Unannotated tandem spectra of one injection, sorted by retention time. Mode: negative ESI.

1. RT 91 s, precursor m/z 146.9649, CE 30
<pre>
77.957 100
81.514 94
104.860 98
</pre>

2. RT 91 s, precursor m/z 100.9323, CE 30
<pre>
84.824 2
85.354 2
100.932 100
</pre>

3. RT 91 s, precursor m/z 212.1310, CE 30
<pre>
92.049 31
134.027 6
136.043 22
141.001 32
146.097 48
148.112 100
156.011 23
</pre>

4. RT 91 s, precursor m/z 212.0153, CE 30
<pre>
92.049 30
134.027 7
136.043 20
141.001 28
146.097 43
148.112 100
156.011 19
</pre>

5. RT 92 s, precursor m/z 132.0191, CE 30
<pre>
77.013 100
91.029 61
99.107 22
132.019 35
</pre>

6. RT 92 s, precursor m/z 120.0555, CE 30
<pre>
79.029 7
117.262 5
120.056 100
</pre>

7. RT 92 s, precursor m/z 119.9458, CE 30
<pre>
72.541 94
76.123 90
77.255 100
84.203 99
91.303 97
100.395 98
</pre>

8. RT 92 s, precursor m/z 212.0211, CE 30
<pre>
92.049 31
136.043 20
141.000 31
146.096 48
148.112 100
156.012 24
</pre>

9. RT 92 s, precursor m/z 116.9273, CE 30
<pre>
90.008 3
99.925 24
116.927 100
</pre>

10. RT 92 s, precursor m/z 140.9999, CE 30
<pre>
74.189 100
85.650 85
104.450 91
114.007 96
</pre>

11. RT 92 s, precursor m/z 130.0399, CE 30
<pre>
81.942 8
89.013 35
94.024 7
130.040 100
</pre>

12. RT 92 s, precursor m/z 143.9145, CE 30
<pre>
99.925 100
136.120 3
143.916 13
</pre>

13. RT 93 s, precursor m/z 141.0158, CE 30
<pre>
74.991 43
114.009 48
121.899 43
141.020 100
</pre>

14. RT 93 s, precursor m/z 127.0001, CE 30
<pre>
71.672 99
83.137 100
89.295 99
</pre>

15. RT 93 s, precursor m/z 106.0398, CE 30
<pre>
79.029 3
87.937 3
94.873 3
106.040 100
</pre>

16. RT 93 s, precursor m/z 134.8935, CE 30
<pre>
72.958 1
90.904 1
134.894 100
</pre>

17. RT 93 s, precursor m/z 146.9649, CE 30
<pre>
79.093 100
83.032 97
111.848 93
</pre>

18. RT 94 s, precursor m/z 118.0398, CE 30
<pre>
91.029 47
100.925 34
116.149 9
118.040 100
</pre>

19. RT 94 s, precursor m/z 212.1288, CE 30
<pre>
92.049 28
134.027 5
136.043 21
141.000 29
146.097 47
148.112 100
156.012 20
</pre>

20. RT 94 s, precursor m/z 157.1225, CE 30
<pre>
89.013 2
91.029 3
98.938 20
113.925 61
114.933 3
116.025 3
130.040 7
157.122 100
</pre>

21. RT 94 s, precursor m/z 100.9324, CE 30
<pre>
99.925 69
100.925 13
100.932 100
100.966 3
</pre>

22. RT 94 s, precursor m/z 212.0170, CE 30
<pre>
92.049 28
136.043 23
141.000 32
146.097 41
148.112 100
156.012 20
</pre>

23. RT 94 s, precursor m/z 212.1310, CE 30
<pre>
92.049 32
136.043 23
141.001 31
146.097 47
148.112 100
156.011 23
</pre>

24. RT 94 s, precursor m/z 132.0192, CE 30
<pre>
77.013 63
91.029 100
127.050 28
</pre>

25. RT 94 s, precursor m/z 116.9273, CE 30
<pre>
90.008 2
99.925 22
116.927 100
</pre>

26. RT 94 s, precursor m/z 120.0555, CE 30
<pre>
92.958 5
120.055 100
</pre>

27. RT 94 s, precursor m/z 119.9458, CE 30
<pre>
79.028 100
117.035 73
</pre>

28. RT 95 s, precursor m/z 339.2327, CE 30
<pre>
92.927 2
174.992 5
339.235 100
</pre>

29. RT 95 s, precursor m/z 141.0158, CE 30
<pre>
93.354 21
102.519 18
112.633 21
114.009 20
115.274 19
141.020 100
</pre>

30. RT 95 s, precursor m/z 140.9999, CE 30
<pre>
74.953 100
78.502 96
</pre>

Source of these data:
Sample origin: Homo sapiens
MS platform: Thermo Q Exactive HF hybrid Orbitrap
Study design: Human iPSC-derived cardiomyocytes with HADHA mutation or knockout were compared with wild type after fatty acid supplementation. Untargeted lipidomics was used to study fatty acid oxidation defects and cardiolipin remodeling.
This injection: time: 6 days; mass range: lowmz; treatment: fatty acid supplementation; method: reversed phase C18, negative mode; material: iPSC-derived cardiomyocytes; genotype: HADHA mutant
Title: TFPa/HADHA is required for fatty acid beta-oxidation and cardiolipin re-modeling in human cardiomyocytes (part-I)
